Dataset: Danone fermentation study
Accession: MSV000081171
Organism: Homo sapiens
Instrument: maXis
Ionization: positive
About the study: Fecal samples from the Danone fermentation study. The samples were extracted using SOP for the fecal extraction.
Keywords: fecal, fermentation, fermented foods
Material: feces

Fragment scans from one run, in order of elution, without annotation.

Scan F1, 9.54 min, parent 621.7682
81.0303[43], 117.0902[66], 157.1223[32], 175.1335[54], 215.1478[42], 233.1736[30], 247.8295[72], 267.1776[39], 273.1837[33], 447.2879[32]
505.3281[33], 618.7412[37], 619.3669[100], 619.4324[36]

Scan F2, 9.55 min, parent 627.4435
81.0326[58], 99.0800[62], 115.0762[42], 117.0914[69], 175.1326[51], 186.1256[64], 267.1786[50], 286.8564[47], 317.1758[67], 389.2445[65]
438.2868[49], 505.3414[60], 621.4258[47], 625.5052[100]

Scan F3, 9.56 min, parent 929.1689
99.0779[9], 117.0901[26], 175.1330[9], 447.2897[14], 505.3344[19], 563.3745[18], 621.4172[32], 679.4686[16], 737.5019[16], 795.5483[16]
853.5857[16], 926.6985[14], 927.1892[12], 929.1672[100]

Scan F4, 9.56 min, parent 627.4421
99.0816[84], 117.0905[65], 175.1308[55], 186.1227[73], 228.8165[57], 247.8337[72], 267.1740[100], 305.8692[67], 317.1715[65], 389.2458[59]
447.2929[75], 563.3684[64], 621.4196[90], 625.4946[75]

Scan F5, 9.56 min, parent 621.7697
81.0299[50], 117.0907[32], 157.1030[35], 186.1246[55], 247.8300[74], 248.1663[30], 267.1768[35], 273.1860[35], 302.2081[40], 389.2516[46]
409.2685[30], 505.3310[48], 619.3652[100], 619.4239[47]

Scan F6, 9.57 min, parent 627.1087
81.0314[50], 117.0908[99], 175.1328[100], 215.1432[46], 233.1757[64], 247.8320[56], 306.2044[45], 325.2176[50], 447.2959[51], 505.3399[57]
563.3835[62], 621.4196[70], 625.4183[45], 625.4969[71]

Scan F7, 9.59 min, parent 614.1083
99.0794[39], 108.0865[60], 115.0744[32], 117.0902[100], 137.1057[44], 166.1266[29], 175.1332[58], 186.1213[49], 195.1506[31], 215.1479[51]
233.1736[31], 331.2112[25], 611.3831[47], 611.8917[62]

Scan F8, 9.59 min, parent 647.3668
116.0832[2], 138.1352[2], 163.0722[2], 247.8315[2], 267.1791[3], 293.1623[2], 333.1651[3], 337.0534[4], 337.1049[100], 338.1094[6]
551.5189[2], 636.1977[2], 645.4856[4], 647.3626[32]

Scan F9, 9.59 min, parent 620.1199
81.0328[48], 117.0894[54], 175.1331[64], 186.1247[50], 233.1746[73], 247.8262[51], 267.1799[50], 273.1872[69], 380.2479[73], 389.2505[74]
409.2659[57], 447.2893[85], 467.3089[100], 496.3274[60]

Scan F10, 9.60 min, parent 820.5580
117.0903[17], 157.1197[9], 337.1000[8], 764.1998[9], 764.5203[13], 764.8610[15], 797.5620[12], 816.5568[11], 816.6223[12], 817.5755[14]
817.6200[8], 818.0798[31], 818.5784[20], 820.5534[100]

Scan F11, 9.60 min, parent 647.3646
117.0896[3], 157.1227[2], 219.2218[2], 261.1676[2], 337.1053[100], 338.1075[11], 351.2370[2], 360.2178[3], 363.2133[2], 463.0245[2]
644.4489[3], 645.4819[5], 645.5604[2], 647.3602[17]

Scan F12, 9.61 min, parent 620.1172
81.0319[43], 99.0796[65], 117.0908[100], 175.1345[53], 186.1225[41], 215.1440[43], 233.1778[33], 248.1670[40], 267.1759[62], 331.2256[42]
380.2430[48], 447.2913[50], 467.3084[65], 505.3327[35]

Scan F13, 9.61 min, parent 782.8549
81.0305[15], 87.0443[28], 276.8457[14], 383.8232[12], 417.2598[13], 487.3054[14], 524.3367[12], 612.4163[16], 767.8619[13], 779.5462[22]
780.2557[14], 780.5247[13], 781.2067[35], 782.8544[100]

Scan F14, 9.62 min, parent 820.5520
99.0794[8], 115.0773[7], 117.0891[12], 157.1195[11], 764.2076[8], 764.5273[15], 764.8539[14], 769.0346[6], 798.0562[6], 816.5715[9]
817.5719[11], 818.0751[30], 818.5797[37], 820.5562[100]

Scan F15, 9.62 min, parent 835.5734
81.0312[11], 87.0436[14], 99.0806[15], 101.0955[16], 117.0910[27], 157.1240[11], 175.1328[21], 447.2884[14], 467.3104[12], 496.3286[16]
497.3373[13], 833.0930[13], 833.6171[15], 835.5769[100]

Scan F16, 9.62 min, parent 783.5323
87.0429[43], 88.0458[14], 99.0822[18], 117.0893[13], 157.1239[15], 331.2288[14], 562.3658[15], 621.3987[12], 779.5036[17], 781.2003[16]
781.5342[62], 781.5971[20], 781.8817[42], 783.5336[100]

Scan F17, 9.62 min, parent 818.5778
87.0456[14], 157.1222[18], 337.0992[22], 764.1907[32], 764.5365[25], 797.5405[17], 798.0285[20], 814.5350[43], 815.0413[58], 815.5573[100]
815.6108[26], 816.0754[51], 816.5612[43], 818.5787[80]

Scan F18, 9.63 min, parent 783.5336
81.0317[11], 87.0436[42], 117.0938[9], 225.1069[7], 287.6867[7], 325.9040[8], 351.2283[8], 525.3591[10], 677.4329[12], 780.9061[7]
781.2042[16], 781.5461[42], 781.8786[27], 783.5333[100]

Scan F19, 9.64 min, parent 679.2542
142.9369[3], 243.1002[3], 337.0577[3], 337.1066[53], 338.1068[10], 365.0672[2], 365.1352[100], 366.1369[25], 367.1436[2], 495.2685[2]
663.4465[2], 675.9424[3], 677.4116[18], 677.4785[2]

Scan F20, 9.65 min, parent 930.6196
87.0439[13], 117.0898[8], 175.1323[5], 563.3726[6], 621.4174[6], 679.4623[6], 737.5034[9], 795.5394[6], 907.6211[6], 908.1205[7]
926.6785[5], 928.1418[27], 928.6431[29], 930.6233[100]

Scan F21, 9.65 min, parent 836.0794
87.0460[10], 117.0907[18], 157.1238[24], 175.1355[10], 215.1478[10], 389.2488[10], 554.8680[9], 783.5507[9], 783.8798[9], 784.2034[14]
833.1082[10], 833.6080[19], 834.1025[10], 836.0796[100]

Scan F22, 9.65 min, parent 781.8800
87.0456[45], 117.0966[22], 157.1212[22], 175.1289[26], 215.1499[22], 331.2434[27], 337.1079[39], 501.2807[31], 554.3620[29], 778.5473[32]
779.4922[27], 779.5475[48], 779.9208[23], 781.8850[100]

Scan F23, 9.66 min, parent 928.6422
87.0450[71], 175.1340[17], 447.3021[17], 505.3325[14], 563.3757[30], 679.4590[21], 737.4927[17], 795.5421[15], 853.5875[24], 907.6286[39]
908.1191[30], 925.6786[16], 926.6906[19], 928.6495[100]

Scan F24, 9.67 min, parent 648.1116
117.0904[6], 175.1301[3], 233.1717[3], 244.1672[4], 273.1902[2], 336.1061[2], 337.0404[3], 337.1048[100], 338.1078[12], 365.1310[2]
447.2950[3], 645.4750[4], 646.4200[2], 648.1086[21]

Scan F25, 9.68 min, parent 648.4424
117.0918[3], 186.1249[3], 244.1655[2], 247.8302[2], 267.1719[3], 285.8517[2], 305.8767[3], 325.2219[2], 337.1042[100], 338.1072[18]
339.0963[2], 525.3643[2], 646.4496[5], 648.4447[58]

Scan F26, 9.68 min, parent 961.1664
117.0893[4], 302.7315[3], 337.1030[6], 931.6279[4], 957.1807[4], 957.6657[8], 957.9053[3], 958.0371[3], 958.1849[21], 958.6869[15]
959.1983[15], 959.5796[4], 959.6551[39], 961.1644[100]

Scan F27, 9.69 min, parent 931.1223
87.0438[11], 117.0878[3], 175.1346[2], 233.1784[2], 621.4297[3], 737.5031[3], 907.6119[6], 908.1170[6], 908.6156[8], 928.1429[26]
928.5612[2], 928.6451[28], 929.1519[29], 931.1213[100]

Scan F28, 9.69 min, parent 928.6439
87.0453[44], 175.1304[15], 233.1760[11], 621.4278[8], 679.4711[13], 737.5088[16], 879.1022[9], 907.6173[38], 908.1166[38], 908.6281[19]
925.6682[21], 926.1704[17], 926.6606[14], 928.6439[100]

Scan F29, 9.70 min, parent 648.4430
115.0735[3], 117.0906[6], 185.1235[3], 233.1791[3], 273.1879[4], 337.1052[100], 338.1111[15], 387.2275[2], 505.3441[3], 645.5110[3]
646.4244[4], 646.4469[4], 646.9368[3], 648.4442[68]

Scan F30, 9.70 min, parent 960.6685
117.0893[2], 175.1353[2], 302.2180[3], 331.2100[2], 337.1054[2], 447.2964[3], 737.4963[4], 853.5908[3], 957.1608[3], 957.6870[4]
958.1951[14], 958.3477[2], 958.6891[16], 960.6691[100]
